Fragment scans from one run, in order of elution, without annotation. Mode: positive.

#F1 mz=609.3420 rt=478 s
mz & I(rel) \\
226.9508 & 29 \\
227.9501 & 28 \\
239.1637 & 27 \\
461.1971 & 25 \\
472.2293 & 24 \\
475.2128 & 50 \\
476.2192 & 48 \\
477.2203 & 38 \\
478.2315 & 28 \\
486.1996 & 26 \\
489.2282 & 29 \\
494.2301 & 33 \\
500.2130 & 39 \\
503.2446 & 70 \\
504.2086 & 28 \\
504.2484 & 36 \\
514.2634 & 26 \\
515.2409 & 60 \\
521.2550 & 47 \\
531.2432 & 71 \\
548.2370 & 26 \\
550.2589 & 100 \\
559.2344 & 86 \\
563.2626 & 27 \\
577.2397 & 39 \\
591.2623 & 30 \\
592.2634 & 27 \\
609.3405 & 25 \\

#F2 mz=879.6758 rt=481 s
mz & I(rel) \\
151.1111 & 6 \\
153.0151 & 6 \\
158.9672 & 11 \\
208.0948 & 7 \\
226.9501 & 11 \\
332.1298 & 6 \\
347.2448 & 6 \\
370.0118 & 8 \\
417.0479 & 6 \\
430.9652 & 9 \\
451.2802 & 100 \\
451.3495 & 7 \\
452.2839 & 30 \\
453.2857 & 9 \\
454.3019 & 7 \\
467.5382 & 7 \\
469.2970 & 10 \\
469.3059 & 13 \\
486.8134 & 6 \\
502.7993 & 6 \\
503.2322 & 6 \\
520.9946 & 6 \\
553.1487 & 7 \\
554.8768 & 6 \\
608.8739 & 6 \\
659.3616 & 10 \\
751.2410 & 6 \\
832.3694 & 8 \\

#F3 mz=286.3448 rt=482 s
mz & I(rel) \\
90.9747 & 37 \\
124.1170 & 49 \\
128.0311 & 48 \\
165.1312 & 52 \\
174.0728 & 40 \\
186.1651 & 40 \\
190.0867 & 46 \\
197.9293 & 43 \\
199.0843 & 40 \\
212.1354 & 41 \\
217.0173 & 48 \\
220.9346 & 76 \\
221.0101 & 39 \\
221.9369 & 48 \\
233.1340 & 39 \\
243.2269 & 62 \\
245.1203 & 46 \\
245.9309 & 49 \\
247.8912 & 36 \\
254.9168 & 55 \\
268.2925 & 72 \\
284.2659 & 37 \\
284.2939 & 67 \\
284.3323 & 100 \\

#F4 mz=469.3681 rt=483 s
mz & I(rel) \\
105.0683 & 36 \\
134.0920 & 41 \\
151.0059 & 36 \\
173.1264 & 29 \\
207.1086 & 32 \\
227.1065 & 38 \\
265.9621 & 29 \\
268.0754 & 38 \\
309.1530 & 36 \\
313.0766 & 32 \\
315.1956 & 42 \\
327.6664 & 38 \\
332.9460 & 34 \\
336.9443 & 38 \\
338.2750 & 33 \\
344.7464 & 29 \\
351.8126 & 32 \\
385.1512 & 30 \\
399.1699 & 31 \\
429.2937 & 32 \\
444.2422 & 30 \\
453.3383 & 34 \\
466.5323 & 100 \\
467.2872 & 61 \\
467.5377 & 82 \\

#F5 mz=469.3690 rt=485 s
mz & I(rel) \\
139.1152 & 44 \\
155.0947 & 52 \\
184.1295 & 40 \\
201.0039 & 38 \\
225.1382 & 32 \\
243.9415 & 34 \\
249.8566 & 36 \\
262.9276 & 35 \\
263.1341 & 44 \\
288.9350 & 35 \\
300.1175 & 38 \\
334.2257 & 33 \\
337.2298 & 36 \\
339.1838 & 49 \\
356.2007 & 36 \\
357.1381 & 39 \\
368.2271 & 33 \\
371.8824 & 32 \\
373.2419 & 49 \\
383.2604 & 33 \\
466.5332 & 100 \\
467.2888 & 48 \\
467.5516 & 41 \\
467.8013 & 34 \\

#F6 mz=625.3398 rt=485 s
mz & I(rel) \\
131.0818 & 35 \\
142.9382 & 38 \\
153.0842 & 37 \\
155.1096 & 34 \\
226.9500 & 70 \\
277.1526 & 38 \\
300.1899 & 39 \\
338.3085 & 32 \\
345.2398 & 55 \\
437.1790 & 32 \\
449.2643 & 37 \\
451.2199 & 48 \\
452.2151 & 41 \\
465.2241 & 54 \\
466.2271 & 49 \\
466.2599 & 34 \\
467.3453 & 35 \\
475.2428 & 43 \\
493.2592 & 42 \\
521.2534 & 68 \\
522.2579 & 75 \\
523.2344 & 46 \\
537.2471 & 40 \\
538.2571 & 100 \\
565.2429 & 36 \\
566.2421 & 52 \\
572.8021 & 33 \\
580.8590 & 34 \\

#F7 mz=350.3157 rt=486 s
mz & I(rel) \\
95.0912 & 84 \\
139.1089 & 63 \\
141.1360 & 86 \\
229.7834 & 67 \\
292.1705 & 100 \\
293.0316 & 68 \\
309.1290 & 72 \\
310.6631 & 70 \\
316.2466 & 72 \\
331.2532 & 61 \\
348.2656 & 67 \\

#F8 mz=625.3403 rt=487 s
mz & I(rel) \\
115.0756 & 25 \\
142.9383 & 28 \\
166.0815 & 24 \\
226.9462 & 33 \\
365.2170 & 28 \\
421.2355 & 38 \\
449.2644 & 28 \\
451.2059 & 59 \\
452.2210 & 74 \\
453.4270 & 42 \\
465.2329 & 65 \\
466.2335 & 66 \\
476.2723 & 32 \\
479.2396 & 29 \\
492.2177 & 36 \\
493.2627 & 69 \\
494.2640 & 39 \\
495.2710 & 31 \\
503.2537 & 32 \\
505.2569 & 30 \\
521.2473 & 37 \\
522.2682 & 33 \\
538.2567 & 64 \\
539.2662 & 38 \\
565.2396 & 100 \\
566.2463 & 86 \\
610.5136 & 25 \\
623.3330 & 24 \\

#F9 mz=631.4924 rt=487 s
mz & I(rel) \\
203.0203 & 40 \\
203.0515 & 33 \\
220.9365 & 32 \\
226.9565 & 32 \\
226.9930 & 51 \\
235.1255 & 39 \\
288.9113 & 38 \\
305.1645 & 32 \\
318.8669 & 42 \\
344.8985 & 35 \\
346.2486 & 54 \\
349.2654 & 78 \\
350.2699 & 34 \\
351.2597 & 45 \\
362.9216 & 58 \\
384.8553 & 46 \\
413.2539 & 32 \\
431.5112 & 42 \\
477.1865 & 32 \\
528.7766 & 41 \\
547.2689 & 39 \\
566.6567 & 35 \\
601.6036 & 37 \\
618.6029 & 38 \\
628.2756 & 100 \\
628.4651 & 38 \\
629.4261 & 34 \\
631.5001 & 47 \\

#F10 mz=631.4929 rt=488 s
mz & I(rel) \\
164.2097 & 63 \\
186.1245 & 68 \\
203.0683 & 65 \\
222.1417 & 47 \\
226.9508 & 44 \\
235.1293 & 91 \\
236.1546 & 48 \\
275.0662 & 43 \\
288.9220 & 89 \\
294.2793 & 45 \\
305.1742 & 80 \\
306.2529 & 43 \\
309.1952 & 48 \\
336.1306 & 55 \\
344.1559 & 45 \\
349.2804 & 100 \\
353.2661 & 56 \\
380.0920 & 47 \\
380.7712 & 43 \\
387.2513 & 47 \\
424.9108 & 52 \\
430.9212 & 48 \\
503.3396 & 45 \\
549.3650 & 43 \\
605.2737 & 47 \\
611.4130 & 49 \\
629.3658 & 49 \\
629.8869 & 49 \\

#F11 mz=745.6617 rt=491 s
mz & I(rel) \\
217.1144 & 7 \\
226.9507 & 7 \\
288.9171 & 6 \\
300.9186 & 6 \\
315.2849 & 8 \\
326.3178 & 7 \\
345.3088 & 8 \\
347.9167 & 6 \\
349.2722 & 100 \\
350.2738 & 41 \\
351.1642 & 6 \\
351.2823 & 11 \\
369.1785 & 6 \\
377.2002 & 13 \\
418.2684 & 7 \\
419.2636 & 7 \\
420.2565 & 6 \\
420.3028 & 7 \\
424.9111 & 6 \\
452.2975 & 6 \\
502.8714 & 6 \\
516.4049 & 7 \\
557.5383 & 8 \\
634.7407 & 6 \\
689.3495 & 7 \\
712.3039 & 6 \\
723.4617 & 6 \\
743.4204 & 7 \\

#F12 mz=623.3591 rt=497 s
mz & I(rel) \\
142.9382 & 35 \\
156.0128 & 37 \\
314.1586 & 51 \\
454.4366 & 41 \\
461.2356 & 40 \\
477.2321 & 65 \\
478.2359 & 51 \\
485.2312 & 71 \\
487.2455 & 38 \\
503.2448 & 38 \\
515.2449 & 64 \\
521.2493 & 40 \\
522.2451 & 49 \\
526.2445 & 35 \\
531.2335 & 47 \\
532.2428 & 83 \\
549.2546 & 69 \\
550.2554 & 71 \\
551.2598 & 100 \\
552.2729 & 40 \\
559.2340 & 34 \\
559.2760 & 66 \\
567.4144 & 36 \\
577.2366 & 63 \\
605.2751 & 43 \\
621.2032 & 35 \\
621.3917 & 38 \\
623.3500 & 47 \\

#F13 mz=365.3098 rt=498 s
mz & I(rel) \\
67.9675 & 2 \\
110.0318 & 3 \\
123.0413 & 2 \\
148.0828 & 2 \\
149.0923 & 13 \\
179.1017 & 3 \\
179.1816 & 2 \\
193.1178 & 6 \\
208.1063 & 2 \\
222.1575 & 22 \\
223.1600 & 3 \\
224.1676 & 2 \\
233.1494 & 2 \\
235.1306 & 3 \\
237.1462 & 8 \\
239.1525 & 2 \\
251.1616 & 12 \\
252.1669 & 3 \\
262.1528 & 5 \\
263.1615 & 100 \\
264.1662 & 18 \\
265.1693 & 6 \\
279.2273 & 2 \\
299.1976 & 3 \\
324.2845 & 2 \\
347.2544 & 16 \\
348.2589 & 7 \\
349.2639 & 2 \\

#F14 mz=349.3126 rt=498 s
mz & I(rel) \\
141.0319 & 15 \\
212.9651 & 19 \\
226.0763 & 20 \\
227.1516 & 11 \\
253.1854 & 13 \\
265.0803 & 13 \\
279.0735 & 11 \\
285.1053 & 17 \\
291.0489 & 14 \\
335.7220 & 12 \\
336.2363 & 14 \\
345.2270 & 14 \\
347.2534 & 100 \\

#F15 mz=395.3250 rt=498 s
mz & I(rel) \\
173.0947 & 5 \\
177.1242 & 19 \\
190.9079 & 5 \\
191.1067 & 11 \\
192.1084 & 5 \\
193.1191 & 6 \\
194.1269 & 9 \\
196.1364 & 6 \\
197.1492 & 5 \\
210.1118 & 5 \\
235.1296 & 100 \\
237.7655 & 5 \\
241.1407 & 6 \\
249.1492 & 5 \\
252.1543 & 5 \\
263.1582 & 6 \\
269.1843 & 5 \\
343.1599 & 5 \\
346.8667 & 5 \\
347.2571 & 21 \\
348.2657 & 6 \\
349.2689 & 9 \\
354.3064 & 5 \\
357.2262 & 6 \\
364.3045 & 5 \\
377.2908 & 5 \\
379.3180 & 5 \\
393.3795 & 5 \\

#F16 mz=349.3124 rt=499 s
mz & I(rel) \\
143.8840 & 20 \\
161.0506 & 23 \\
163.0744 & 20 \\
193.0831 & 17 \\
239.1605 & 22 \\
249.1774 & 18 \\
254.2185 & 23 \\
271.1662 & 18 \\
274.0835 & 26 \\
289.0699 & 25 \\
296.1971 & 24 \\
303.2274 & 18 \\
307.9787 & 20 \\
311.0942 & 18 \\
313.1859 & 17 \\
329.1377 & 18 \\
329.6758 & 24 \\
338.1398 & 20 \\
347.0944 & 26 \\
347.2569 & 100 \\

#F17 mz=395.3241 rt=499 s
mz & I(rel) \\
92.0558 & 9 \\
144.0870 & 9 \\
177.1203 & 23 \\
194.1269 & 14 \\
201.8904 & 8 \\
211.1189 & 8 \\
235.1295 & 100 \\
236.1338 & 21 \\
239.1851 & 8 \\
241.1355 & 15 \\
250.1552 & 8 \\
251.0529 & 11 \\
252.0564 & 8 \\
253.1917 & 9 \\
256.1797 & 8 \\
257.1455 & 9 \\
263.1667 & 9 \\
267.1349 & 8 \\
324.9530 & 8 \\
335.1466 & 8 \\
347.2521 & 39 \\
348.2584 & 9 \\
349.2671 & 12 \\
365.2584 & 11 \\
376.2072 & 8 \\
378.2902 & 8 \\
379.2952 & 18 \\
393.3000 & 9 \\

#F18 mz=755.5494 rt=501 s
mz & I(rel) \\
110.0327 & 4 \\
123.0398 & 4 \\
165.0826 & 4 \\
177.1214 & 16 \\
178.1228 & 5 \\
183.1234 & 5 \\
184.0763 & 5 \\
205.0975 & 5 \\
273.0274 & 15 \\
273.2736 & 5 \\
290.1498 & 5 \\
301.2866 & 4 \\
321.2261 & 5 \\
347.2531 & 8 \\
348.2584 & 6 \\
362.9360 & 4 \\
365.2641 & 100 \\
366.2672 & 25 \\
367.2731 & 7 \\
413.1823 & 33 \\
414.1879 & 8 \\
414.2740 & 5 \\
415.2722 & 5 \\
431.1936 & 4 \\
448.9598 & 5 \\
561.2925 & 4 \\
593.2037 & 5 \\
645.9318 & 5 \\

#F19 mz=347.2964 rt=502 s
mz & I(rel) \\
109.1099 & 11 \\
122.0727 & 13 \\
128.0467 & 10 \\
128.0827 & 13 \\
149.0634 & 12 \\
156.0970 & 9 \\
156.1268 & 9 \\
164.1201 & 14 \\
174.1146 & 9 \\
189.1659 & 11 \\
191.0533 & 9 \\
218.1205 & 10 \\
235.2072 & 10 \\
237.2194 & 13 \\
253.1502 & 10 \\
267.0695 & 11 \\
274.2116 & 15 \\
275.1745 & 14 \\
275.2042 & 11 \\
281.2211 & 10 \\
303.2322 & 10 \\
304.8819 & 10 \\
308.2961 & 12 \\
312.1616 & 11 \\
333.2071 & 24 \\
336.7570 & 10 \\
344.7521 & 19 \\
345.2398 & 100 \\

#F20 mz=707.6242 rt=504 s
mz & I(rel) \\
110.0343 & 1 \\
165.0857 & 1 \\
223.1310 & 1 \\
226.9482 & 1 \\
235.1303 & 64 \\
236.1337 & 11 \\
237.1365 & 2 \\
263.1591 & 2 \\
291.1869 & 1 \\
347.2513 & 4 \\
362.9284 & 1 \\
365.2662 & 100 \\
366.2693 & 24 \\
367.2727 & 3 \\
474.3735 & 2 \\

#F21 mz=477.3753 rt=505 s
mz & I(rel) \\
201.0009 & 9 \\
224.1985 & 9 \\
235.1301 & 18 \\
236.1332 & 9 \\
263.7991 & 8 \\
270.9796 & 9 \\
271.1270 & 8 \\
275.1420 & 11 \\
297.6852 & 8 \\
317.2910 & 10 \\
317.6597 & 10 \\
319.1544 & 9 \\
322.8583 & 8 \\
344.6691 & 8 \\
348.1205 & 8 \\
365.2643 & 41 \\
366.2663 & 11 \\
380.2006 & 9 \\
387.2861 & 100 \\
388.1602 & 9 \\
388.2886 & 35 \\
403.2712 & 8 \\
406.2375 & 10 \\
431.2735 & 35 \\
432.2794 & 11 \\
471.2371 & 8 \\
475.2614 & 8 \\
475.3179 & 8 \\

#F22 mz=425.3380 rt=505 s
mz & I(rel) \\
125.9884 & 55 \\
175.1456 & 51 \\
185.0484 & 51 \\
189.0183 & 67 \\
193.1192 & 57 \\
211.0618 & 100 \\
212.0776 & 54 \\
215.0522 & 51 \\
218.9210 & 65 \\
219.1094 & 69 \\
229.0720 & 57 \\
240.1019 & 52 \\
243.0893 & 57 \\
254.1584 & 64 \\
257.1042 & 94 \\
262.7693 & 51 \\
285.0983 & 74 \\
296.2075 & 52 \\
303.1064 & 52 \\
307.0298 & 52 \\
314.1339 & 71 \\
335.1901 & 54 \\
347.2595 & 57 \\
349.2760 & 61 \\
361.1972 & 51 \\
363.6973 & 61 \\
369.1628 & 59 \\
409.2267 & 55 \\

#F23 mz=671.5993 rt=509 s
mz & I(rel) \\
133.9816 & 5 \\
158.9943 & 5 \\
182.0805 & 5 \\
223.0323 & 5 \\
226.9479 & 6 \\
235.1314 & 6 \\
262.9177 & 6 \\
277.1060 & 5 \\
280.1116 & 5 \\
303.7233 & 5 \\
325.2904 & 6 \\
339.1689 & 7 \\
345.1015 & 6 \\
345.2346 & 5 \\
347.2556 & 100 \\
347.3195 & 7 \\
348.2577 & 31 \\
349.2725 & 12 \\
351.2571 & 5 \\
365.2668 & 6 \\
424.8862 & 6 \\
434.2597 & 6 \\
460.8042 & 6 \\
522.1128 & 7 \\
551.3583 & 6 \\
569.1124 & 5 \\
611.7428 & 5 \\
617.2571 & 7 \\

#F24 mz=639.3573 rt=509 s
mz & I(rel) \\
194.1245 & 17 \\
226.9522 & 44 \\
294.9337 & 21 \\
337.0198 & 19 \\
347.2688 & 36 \\
393.0826 & 16 \\
421.2358 & 27 \\
451.2050 & 23 \\
465.2205 & 54 \\
466.2352 & 20 \\
467.2316 & 20 \\
476.2517 & 24 \\
479.2223 & 20 \\
491.2056 & 20 \\
494.2630 & 23 \\
503.2367 & 26 \\
509.2204 & 23 \\
521.2501 & 20 \\
538.2585 & 40 \\
539.2596 & 29 \\
547.2289 & 20 \\
549.2513 & 28 \\
565.2393 & 41 \\
566.2478 & 37 \\
581.2454 & 27 \\
582.2448 & 25 \\
622.3006 & 21 \\
637.3091 & 100 \\

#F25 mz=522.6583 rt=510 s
mz & I(rel) \\
199.1494 & 66 \\
220.9278 & 62 \\
270.3159 & 71 \\
276.0373 & 74 \\
283.1808 & 72 \\
295.2192 & 81 \\
300.1764 & 71 \\
312.8415 & 69 \\
378.2716 & 95 \\
386.2385 & 90 \\
405.8613 & 60 \\
411.2948 & 66 \\
478.5221 & 60 \\
481.0412 & 88 \\
481.3336 & 64 \\
485.0863 & 100 \\
520.3381 & 52 \\

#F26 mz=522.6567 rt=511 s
mz & I(rel) \\
90.8876 & 42 \\
107.9660 & 43 \\
152.0717 & 61 \\
173.0980 & 55 \\
184.8902 & 41 \\
195.1154 & 45 \\
199.0904 & 52 \\
201.0689 & 42 \\
214.0849 & 45 \\
270.3155 & 100 \\
284.9110 & 54 \\
345.1648 & 69 \\
347.2899 & 54 \\
355.1914 & 45 \\
366.2636 & 46 \\
374.1845 & 51 \\
413.1448 & 48 \\
413.1871 & 53 \\
432.7605 & 46 \\
433.3236 & 49 \\
463.3137 & 35 \\
473.0492 & 49 \\
478.3305 & 42 \\
485.3623 & 47 \\
488.8798 & 46 \\
489.2978 & 65 \\
519.3483 & 51 \\
519.5478 & 61 \\

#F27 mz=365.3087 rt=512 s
mz & I(rel) \\
123.0400 & 7 \\
125.0922 & 8 \\
126.0219 & 7 \\
149.0953 & 11 \\
158.9592 & 14 \\
165.0854 & 12 \\
166.0609 & 7 \\
177.1241 & 16 \\
191.1363 & 7 \\
194.1236 & 18 \\
221.1168 & 7 \\
222.1629 & 7 \\
223.1312 & 9 \\
235.1283 & 100 \\
236.1313 & 23 \\
249.2153 & 7 \\
263.1592 & 30 \\
323.1979 & 7 \\
323.6919 & 7 \\
324.2900 & 7 \\
324.9209 & 8 \\
344.2444 & 13 \\
344.7455 & 6 \\
345.2531 & 6 \\
347.2556 & 26 \\
349.2835 & 7 \\
362.1774 & 8 \\
363.2350 & 11 \\

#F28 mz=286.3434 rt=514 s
mz & I(rel) \\
107.0500 & 31 \\
158.9644 & 26 \\
161.0811 & 29 \\
162.0751 & 37 \\
184.0783 & 24 \\
185.0162 & 37 \\
189.1665 & 25 \\
219.2717 & 29 \\
220.9411 & 42 \\
228.1156 & 28 \\
228.2268 & 25 \\
243.2339 & 24 \\
244.1375 & 34 \\
250.1839 & 26 \\
251.1447 & 31 \\
253.1460 & 27 \\
261.0790 & 27 \\
265.0937 & 28 \\
265.1812 & 29 \\
268.3009 & 27 \\
269.3088 & 31 \\
270.1389 & 24 \\
273.0999 & 28 \\
275.1094 & 29 \\
284.1651 & 27 \\
284.2967 & 100 \\
284.3303 & 46 \\

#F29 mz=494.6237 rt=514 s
mz & I(rel) \\
139.1129 & 57 \\
144.0753 & 59 \\
158.9644 & 48 \\
164.0314 & 51 \\
167.0934 & 44 \\
220.9301 & 47 \\
226.9571 & 100 \\
242.2881 & 41 \\
270.3159 & 38 \\
288.9351 & 54 \\
295.1897 & 26 \\
348.2843 & 48 \\
356.9091 & 39 \\
410.2260 & 41 \\
424.2840 & 43 \\
436.0200 & 40 \\
449.2079 & 28 \\
450.9319 & 49 \\
454.0894 & 41 \\
464.2108 & 40 \\
490.1344 & 40 \\

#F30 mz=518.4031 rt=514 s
mz & I(rel) \\
133.0874 & 47 \\
141.1503 & 57 \\
175.0405 & 55 \\
195.0042 & 47 \\
224.1035 & 47 \\
229.0211 & 64 \\
297.1538 & 49 \\
323.0268 & 44 \\
344.2412 & 49 \\
366.2788 & 57 \\
378.1593 & 57 \\
383.6931 & 60 \\
400.2170 & 70 \\
408.7484 & 46 \\
411.2220 & 49 \\
421.2468 & 53 \\
450.8010 & 47 \\
451.3201 & 41 \\
477.3301 & 46 \\
479.3667 & 60 \\
481.2505 & 61 \\
481.3378 & 47 \\
486.3139 & 49 \\
515.3582 & 79 \\
515.3887 & 100 \\
516.3146 & 46 \\
516.4009 & 80 \\

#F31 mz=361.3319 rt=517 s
mz & I(rel) \\
94.0617 & 28 \\
157.1021 & 52 \\
158.9626 & 77 \\
179.0829 & 37 \\
186.9481 & 32 \\
193.1101 & 24 \\
194.1077 & 25 \\
196.1199 & 27 \\
207.1135 & 28 \\
209.0894 & 28 \\
209.1331 & 42 \\
224.1526 & 26 \\
224.9262 & 26 \\
226.9477 & 48 \\
234.1482 & 26 \\
235.1317 & 92 \\
236.1478 & 24 \\
246.1186 & 34 \\
249.1628 & 100 \\
251.1796 & 85 \\
262.2587 & 26 \\
277.2022 & 43 \\
292.2530 & 24 \\
309.2766 & 26 \\
341.7095 & 32 \\
345.2052 & 25 \\
357.6705 & 26 \\
359.2670 & 41 \\

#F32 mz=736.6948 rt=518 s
mz & I(rel) \\
185.8885 & 44 \\
199.1098 & 42 \\
219.1036 & 46 \\
226.9509 & 35 \\
236.1477 & 95 \\
288.9214 & 70 \\
294.9419 & 37 \\
303.2103 & 40 \\
347.2560 & 83 \\
362.9313 & 60 \\
371.1727 & 35 \\
399.9181 & 34 \\
400.1967 & 37 \\
411.2620 & 39 \\
412.3845 & 37 \\
430.9097 & 35 \\
456.3715 & 34 \\
474.3799 & 100 \\
475.3767 & 48 \\
480.3962 & 34 \\
481.3723 & 40 \\
498.3717 & 54 \\
571.2267 & 39 \\
658.5551 & 36 \\
664.4299 & 35 \\
697.3230 & 41 \\
706.3788 & 35 \\
735.1320 & 34 \\

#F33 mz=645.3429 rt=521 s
mz & I(rel) \\
113.9747 & 17 \\
125.1324 & 16 \\
157.9699 & 17 \\
229.0782 & 17 \\
266.2839 & 19 \\
301.2091 & 24 \\
302.2170 & 20 \\
314.2047 & 20 \\
317.1779 & 18 \\
336.3279 & 16 \\
337.2262 & 16 \\
366.2742 & 16 \\
387.2490 & 100 \\
388.2455 & 23 \\
410.1959 & 16 \\
427.2234 & 18 \\
427.2810 & 18 \\
428.2810 & 17 \\
461.2274 & 20 \\
537.2255 & 48 \\
538.2299 & 26 \\
542.2248 & 17 \\
581.2112 & 25 \\
607.4213 & 24 \\
625.4380 & 23 \\
626.4342 & 19 \\
628.5948 & 17 \\
643.3870 & 23 \\

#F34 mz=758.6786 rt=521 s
mz & I(rel) \\
109.0625 & 10 \\
185.0730 & 9 \\
318.2170 & 11 \\
320.2611 & 8 \\
349.2726 & 20 \\
365.1410 & 8 \\
365.2611 & 10 \\
375.2898 & 9 \\
391.2727 & 13 \\
394.3023 & 9 \\
415.2809 & 16 \\
416.2768 & 8 \\
428.3263 & 9 \\
431.2715 & 9 \\
474.3867 & 14 \\
511.2903 & 8 \\
515.1396 & 9 \\
669.4949 & 8 \\
671.3567 & 8 \\
671.5208 & 100 \\
672.5258 & 57 \\
673.5300 & 24 \\
684.5518 & 27 \\
685.5529 & 14 \\
699.5129 & 11 \\
713.7703 & 9 \\
738.5405 & 9 \\
756.5592 & 14 \\

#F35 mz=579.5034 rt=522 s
mz & I(rel) \\
226.0557 & 6 \\
239.1423 & 5 \\
239.2406 & 6 \\
251.2361 & 7 \\
273.1064 & 7 \\
288.8437 & 6 \\
291.1953 & 6 \\
292.1468 & 6 \\
296.2043 & 5 \\
301.2120 & 100 \\
302.2119 & 11 \\
314.2788 & 6 \\
315.2319 & 5 \\
333.2371 & 6 \\
335.2451 & 6 \\
341.1398 & 6 \\
446.2372 & 7 \\
510.5751 & 5 \\
530.1180 & 5 \\
532.1729 & 5 \\
536.3713 & 5 \\
546.3291 & 7 \\
547.6134 & 6 \\
559.3779 & 7 \\
565.4969 & 5 \\
573.6025 & 7 \\
576.1166 & 6 \\
577.3831 & 5 \\

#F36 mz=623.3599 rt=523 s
mz & I(rel) \\
270.2753 & 25 \\
301.2119 & 58 \\
347.2564 & 72 \\
407.2294 & 24 \\
454.4274 & 26 \\
459.2195 & 27 \\
460.2219 & 34 \\
476.2170 & 40 \\
477.2278 & 48 \\
485.2268 & 30 \\
485.2616 & 26 \\
503.2397 & 51 \\
515.2441 & 48 \\
521.2548 & 30 \\
522.2204 & 30 \\
523.2636 & 28 \\
531.2352 & 100 \\
532.2374 & 40 \\
533.2463 & 30 \\
541.2252 & 37 \\
549.2492 & 55 \\
550.2578 & 68 \\
551.2652 & 94 \\
552.2653 & 29 \\
559.2310 & 86 \\
560.2333 & 31 \\
591.2589 & 25 \\
605.2734 & 29 \\

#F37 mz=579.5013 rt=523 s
mz & I(rel) \\
133.0989 & 4 \\
184.0621 & 4 \\
189.1283 & 3 \\
205.1181 & 4 \\
206.1167 & 5 \\
225.1205 & 3 \\
251.2394 & 4 \\
257.2514 & 4 \\
277.1230 & 4 \\
289.1585 & 4 \\
301.0630 & 4 \\
301.2113 & 100 \\
302.2112 & 27 \\
303.2251 & 7 \\
304.1728 & 5 \\
318.1604 & 4 \\
359.2115 & 5 \\
428.3184 & 4 \\
441.2499 & 4 \\
458.1989 & 4 \\
466.3655 & 4 \\
485.3581 & 5 \\
494.3239 & 4 \\
511.8622 & 4 \\
566.4488 & 4 \\
576.3128 & 4 \\
576.4418 & 4 \\
576.6186 & 4 \\

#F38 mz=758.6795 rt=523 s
mz & I(rel) \\
184.0711 & 13 \\
196.9960 & 7 \\
235.1238 & 6 \\
301.2077 & 8 \\
302.2134 & 9 \\
354.2020 & 6 \\
363.1858 & 6 \\
365.2571 & 8 \\
391.2851 & 8 \\
401.3007 & 12 \\
416.2816 & 6 \\
423.2397 & 6 \\
503.2958 & 6 \\
505.2422 & 6 \\
512.8259 & 5 \\
580.4232 & 5 \\
597.4874 & 6 \\
614.2463 & 6 \\
655.5417 & 6 \\
671.5227 & 100 \\
671.8058 & 10 \\
672.5250 & 33 \\
673.5408 & 10 \\
684.5544 & 18 \\
685.5580 & 14 \\
715.3505 & 6 \\
755.4985 & 8 \\
756.5505 & 10 \\

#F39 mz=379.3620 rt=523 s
mz & I(rel) \\
105.0701 & 30 \\
135.1289 & 17 \\
142.0762 & 15 \\
149.0178 & 18 \\
157.1027 & 22 \\
163.1180 & 22 \\
175.1091 & 27 \\
180.1047 & 17 \\
181.0967 & 19 \\
209.1261 & 16 \\
211.1460 & 19 \\
229.2019 & 15 \\
236.1886 & 19 \\
239.0964 & 18 \\
243.1375 & 16 \\
251.1693 & 17 \\
265.1644 & 17 \\
272.2458 & 16 \\
295.1958 & 84 \\
301.2151 & 34 \\
304.7058 & 18 \\
313.2030 & 98 \\
331.2154 & 79 \\
332.2211 & 20 \\
342.6631 & 16 \\
361.2869 & 100 \\
362.2957 & 75 \\
377.2664 & 21 \\

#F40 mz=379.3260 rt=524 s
mz & I(rel) \\
133.1034 & 16 \\
145.1040 & 15 \\
147.0785 & 15 \\
147.1195 & 22 \\
149.0905 & 22 \\
199.1100 & 18 \\
199.1493 & 16 \\
203.0912 & 18 \\
209.1326 & 16 \\
210.1438 & 18 \\
213.7618 & 17 \\
222.1419 & 18 \\
233.1527 & 22 \\
244.0970 & 16 \\
250.1682 & 25 \\
256.1960 & 16 \\
274.1531 & 17 \\
280.2185 & 19 \\
295.1940 & 52 \\
299.1842 & 25 \\
301.2088 & 41 \\
313.2042 & 51 \\
331.2162 & 100 \\
349.2294 & 27 \\
359.2151 & 15 \\
361.2853 & 51 \\
362.2940 & 45 \\
363.2983 & 27 \\

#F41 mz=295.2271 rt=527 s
mz & I(rel) \\
54.0452 & 9 \\
95.0853 & 16 \\
103.0730 & 9 \\
142.1234 & 9 \\
153.9619 & 7 \\
157.1582 & 8 \\
160.1322 & 40 \\
162.1434 & 8 \\
163.1432 & 8 \\
164.9807 & 9 \\
169.0925 & 10 \\
177.1660 & 9 \\
179.1045 & 10 \\
183.1345 & 9 \\
187.1712 & 7 \\
221.2247 & 9 \\
222.9313 & 10 \\
239.2396 & 23 \\
250.9491 & 8 \\
257.0437 & 10 \\
257.2478 & 100 \\
275.2016 & 8 \\
275.2603 & 16 \\
293.1610 & 8 \\
293.1993 & 9 \\
293.2406 & 11 \\

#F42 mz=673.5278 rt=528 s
mz & I(rel) \\
123.9976 & 20 \\
177.1343 & 16 \\
213.0526 & 17 \\
214.0528 & 17 \\
235.1316 & 19 \\
285.1057 & 17 \\
331.2207 & 16 \\
346.1783 & 15 \\
347.2570 & 100 \\
351.2612 & 18 \\
360.2415 & 17 \\
365.2755 & 16 \\
393.2972 & 16 \\
395.1856 & 16 \\
404.1713 & 25 \\
412.3242 & 23 \\
419.1967 & 17 \\
467.3497 & 16 \\
472.8933 & 20 \\
523.3870 & 20 \\
529.3121 & 18 \\
554.2686 & 17 \\
601.1304 & 16 \\
629.4632 & 16 \\
651.4367 & 17 \\
670.6094 & 17 \\
671.2607 & 16 \\
671.4087 & 17 \\

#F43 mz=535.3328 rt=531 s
mz & I(rel) \\
131.0820 & 22 \\
133.0806 & 24 \\
294.7784 & 22 \\
297.2432 & 22 \\
311.2530 & 21 \\
352.6800 & 24 \\
398.8969 & 21 \\
400.9420 & 21 \\
433.1941 & 32 \\
434.2191 & 23 \\
435.2578 & 41 \\
436.2561 & 61 \\
441.3044 & 35 \\
447.2184 & 56 \\
456.8286 & 26 \\
461.2368 & 28 \\
463.2428 & 22 \\
478.2307 & 21 \\
489.2602 & 21 \\
491.3174 & 26 \\
506.2249 & 42 \\
507.2756 & 100 \\
508.2821 & 42 \\
520.2740 & 23 \\
528.2877 & 28 \\
533.2505 & 56 \\
533.3306 & 22 \\
533.5738 & 28 \\

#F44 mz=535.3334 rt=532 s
mz & I(rel) \\
173.0326 & 33 \\
219.1835 & 26 \\
222.0827 & 25 \\
223.0742 & 26 \\
268.3010 & 28 \\
368.7737 & 32 \\
404.2635 & 33 \\
420.2283 & 27 \\
427.3266 & 27 \\
434.2492 & 65 \\
435.2527 & 100 \\
447.2171 & 64 \\
448.2264 & 58 \\
460.2821 & 29 \\
462.2466 & 29 \\
463.2829 & 27 \\
464.2881 & 26 \\
464.3439 & 26 \\
484.3110 & 33 \\
493.2716 & 32 \\
500.2206 & 30 \\
506.2340 & 58 \\
507.2737 & 62 \\
508.2786 & 74 \\
517.2652 & 30 \\
519.2306 & 26 \\
521.5500 & 27 \\
533.2796 & 30 \\

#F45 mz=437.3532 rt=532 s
mz & I(rel) \\
97.9649 & 80 \\
185.8861 & 46 \\
199.0203 & 76 \\
235.1257 & 57 \\
241.1560 & 45 \\
242.0653 & 54 \\
299.0365 & 45 \\
301.2060 & 49 \\
310.1536 & 59 \\
311.2599 & 48 \\
313.1584 & 83 \\
327.2245 & 96 \\
328.2280 & 47 \\
330.9675 & 47 \\
331.2091 & 47 \\
337.2265 & 49 \\
343.1600 & 57 \\
360.3098 & 64 \\
363.2655 & 82 \\
369.2170 & 45 \\
373.2231 & 59 \\
381.2224 & 48 \\
391.1853 & 54 \\
391.2921 & 46 \\
397.1819 & 47 \\
399.2227 & 51 \\
413.2583 & 100 \\
435.2136 & 57 \\

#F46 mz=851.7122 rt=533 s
mz & I(rel) \\
228.1578 & 2 \\
283.1707 & 2 \\
301.2103 & 3 \\
323.1485 & 2 \\
344.1676 & 2 \\
363.3079 & 3 \\
403.2720 & 2 \\
414.1405 & 2 \\
419.2943 & 4 \\
421.3229 & 2 \\
434.2892 & 5 \\
434.8011 & 3 \\
435.2962 & 3 \\
436.3152 & 2 \\
437.1804 & 2 \\
437.3037 & 100 \\
438.3052 & 26 \\
439.3124 & 7 \\
453.2852 & 1 \\
455.3134 & 13 \\
456.3263 & 3 \\
472.2967 & 2 \\
473.2831 & 2 \\
477.2434 & 2 \\
523.6010 & 2 \\
532.2463 & 2 \\
738.9034 & 2 \\
782.2432 & 2 \\

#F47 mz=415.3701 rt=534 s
mz & I(rel) \\
111.1167 & 11 \\
119.0887 & 15 \\
147.0762 & 14 \\
161.0989 & 15 \\
163.1465 & 14 \\
173.0945 & 24 \\
175.1131 & 15 \\
177.1256 & 11 \\
187.1123 & 18 \\
189.1693 & 13 \\
191.1074 & 31 \\
191.1823 & 12 \\
215.1431 & 13 \\
231.2064 & 17 \\
269.1889 & 17 \\
286.1854 & 12 \\
287.1983 & 13 \\
301.2104 & 13 \\
305.2160 & 13 \\
313.1984 & 12 \\
343.1571 & 12 \\
355.3000 & 12 \\
371.2960 & 13 \\
379.2985 & 51 \\
380.3018 & 25 \\
381.3127 & 14 \\
397.3099 & 100 \\
398.3142 & 36 \\

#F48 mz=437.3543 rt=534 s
mz & I(rel) \\
110.0685 & 62 \\
114.8602 & 67 \\
137.0951 & 48 \\
139.1130 & 51 \\
159.9670 & 65 \\
167.9820 & 58 \\
173.9866 & 44 \\
182.1237 & 43 \\
187.7871 & 44 \\
201.1339 & 69 \\
205.1894 & 46 \\
210.1007 & 48 \\
277.0601 & 43 \\
301.2150 & 68 \\
310.2813 & 44 \\
311.2732 & 46 \\
320.1974 & 50 \\
327.2220 & 100 \\
371.1618 & 45 \\
372.2628 & 43 \\
373.1962 & 45 \\
374.2039 & 43 \\
397.1910 & 48 \\
415.2006 & 57 \\
417.3212 & 44 \\
419.2867 & 46 \\
431.1273 & 46 \\
435.2867 & 98 \\

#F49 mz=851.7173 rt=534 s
mz & I(rel) \\
135.1058 & 2 \\
301.2097 & 2 \\
340.2733 & 2 \\
363.3075 & 3 \\
399.2029 & 2 \\
400.3287 & 3 \\
419.2855 & 5 \\
434.2949 & 4 \\
434.7992 & 2 \\
435.3005 & 2 \\
435.3682 & 2 \\
437.1891 & 3 \\
437.3017 & 100 \\
437.7857 & 2 \\
438.3035 & 32 \\
439.3129 & 7 \\
440.3101 & 3 \\
447.9879 & 2 \\
449.3660 & 2 \\
453.2617 & 2 \\
455.3112 & 7 \\
456.3208 & 7 \\
457.3279 & 3 \\
641.4442 & 2 \\
642.4291 & 2 \\
643.9025 & 2 \\
663.2975 & 2 \\
828.9421 & 2 \\

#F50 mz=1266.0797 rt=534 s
mz & I(rel) \\
148.0817 & 1 \\
226.9520 & 1 \\
293.8908 & 2 \\
295.8863 & 1 \\
301.2034 & 1 \\
350.1101 & 1 \\
363.3035 & 2 \\
397.7293 & 2 \\
418.2769 & 1 \\
419.2961 & 3 \\
437.3034 & 100 \\
437.4744 & 1 \\
438.3059 & 35 \\
439.1460 & 2 \\
439.3053 & 6 \\
440.3202 & 2 \\
455.3102 & 12 \\
456.3149 & 4 \\
654.8136 & 1 \\
710.4207 & 1 \\
806.4458 & 1 \\
851.6176 & 40 \\
852.6215 & 17 \\
853.6277 & 8 \\
853.7274 & 2 \\
854.6210 & 3 \\
856.3065 & 1 \\
889.5131 & 1 \\

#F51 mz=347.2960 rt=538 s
mz & I(rel) \\
191.9104 & 100 \\
195.1044 & 50 \\
250.1590 & 54 \\
286.1384 & 55 \\
289.0199 & 49 \\
292.2661 & 50 \\
293.0116 & 49 \\
301.2127 & 41 \\
302.2157 & 67 \\
307.2781 & 48 \\
320.2829 & 48 \\
328.1899 & 45 \\
330.1899 & 65 \\
331.2320 & 43 \\

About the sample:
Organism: Cyanobacteria
Instrument: maXis
Preparation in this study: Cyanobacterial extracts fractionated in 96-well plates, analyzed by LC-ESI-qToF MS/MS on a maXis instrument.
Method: LC-ESI-qToF MS/MS, maXis
Data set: Cyanobacteria
